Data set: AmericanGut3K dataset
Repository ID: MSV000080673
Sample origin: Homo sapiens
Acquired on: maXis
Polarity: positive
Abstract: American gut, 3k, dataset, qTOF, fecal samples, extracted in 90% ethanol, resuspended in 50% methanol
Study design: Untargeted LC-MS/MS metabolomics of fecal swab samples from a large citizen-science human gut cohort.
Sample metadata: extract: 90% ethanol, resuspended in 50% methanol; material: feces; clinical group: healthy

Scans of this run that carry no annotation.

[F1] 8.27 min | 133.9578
123.9101 53
123.9642 999
133.9604 442

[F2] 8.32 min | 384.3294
80.9482 24
97.1019 35
99.0688 23
111.1139 38
170.1166 22
184.8925 26
278.2424 22
300.2590 28
323.3298 21
324.8046 23
338.3414 117
339.3402 45
340.3519 28
345.3375 24
381.9588 21
381.9847 28
382.3211 32
384.3294 999

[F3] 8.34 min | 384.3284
131.1597 30
155.0345 23
167.0552 25
179.1542 57
193.1034 19
218.1209 29
220.2096 41
228.1402 44
261.2551 29
320.3248 28
338.3401 102
367.2523 32
382.3215 23
384.3288 999

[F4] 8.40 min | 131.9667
87.0987 40
90.9281 37
103.9567 34
121.9646 999
123.9632 34

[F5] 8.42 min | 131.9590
86.0953 138
121.9651 999
131.9616 336

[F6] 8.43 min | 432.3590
80.9669 80
98.9833 999
115.0760 62
116.9927 217
119.0843 47
127.1082 65
135.0758 50
137.1287 45
142.0799 57
151.0778 80
152.0836 67
165.0865 70
175.0688 70
178.9969 65
189.0921 47
190.9031 40
191.1061 360
194.9963 42
208.1021 55
210.9952 80
215.0121 55
229.0048 65
277.1085 47
365.1987 67
373.7126 82
390.8043 82
414.3386 75
415.3916 170
416.2243 45
429.2935 50
430.2339 50
432.3553 130

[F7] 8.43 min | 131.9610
86.0949 190
91.9392 52
98.9504 36
116.0599 52
121.9653 999
123.9704 50
131.9592 235

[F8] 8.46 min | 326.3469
77.0051 49
82.0611 35
133.0843 69
139.0053 57
185.1195 55
215.1711 41
266.2874 85
281.2662 57
282.3081 49
284.0833 39
284.2964 999
285.3002 272
287.2778 34
308.2578 67
311.2704 41
324.2823 37
324.3300 51

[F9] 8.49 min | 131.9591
86.0946 158
97.0075 55
121.9358 32
121.9646 999
130.1628 61
131.9610 520

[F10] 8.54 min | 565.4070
81.0280 52
85.0992 54
86.0584 56
89.0579 65
91.0502 49
119.1026 51
135.1126 39
158.1169 71
163.1466 45
179.1152 51
182.1087 41
201.1567 65
206.8689 37
260.8922 65
265.1851 39
282.2734 165
283.2758 47
299.3025 90
300.1062 47
300.2838 52
310.3102 210
311.2923 95
320.2209 51
325.3074 37
327.3365 135
328.3294 37
336.2672 47
339.3236 82
359.2417 45
488.3228 64
509.5528 45
546.6392 58
562.3488 97
563.3528 95
563.3870 80
565.4081 999

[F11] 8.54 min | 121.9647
118.9410 31
121.9644 999

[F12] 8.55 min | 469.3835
105.0686 18
115.0711 23
122.1028 20
135.1159 24
185.8950 31
228.9590 18
239.1510 20
289.1513 16
302.8223 17
351.1456 12
364.2167 29
366.3038 15
428.1126 18
464.6831 12
466.3697 14
466.5361 249
467.1621 26
467.2655 50
467.3346 42
467.5352 219
469.3860 999
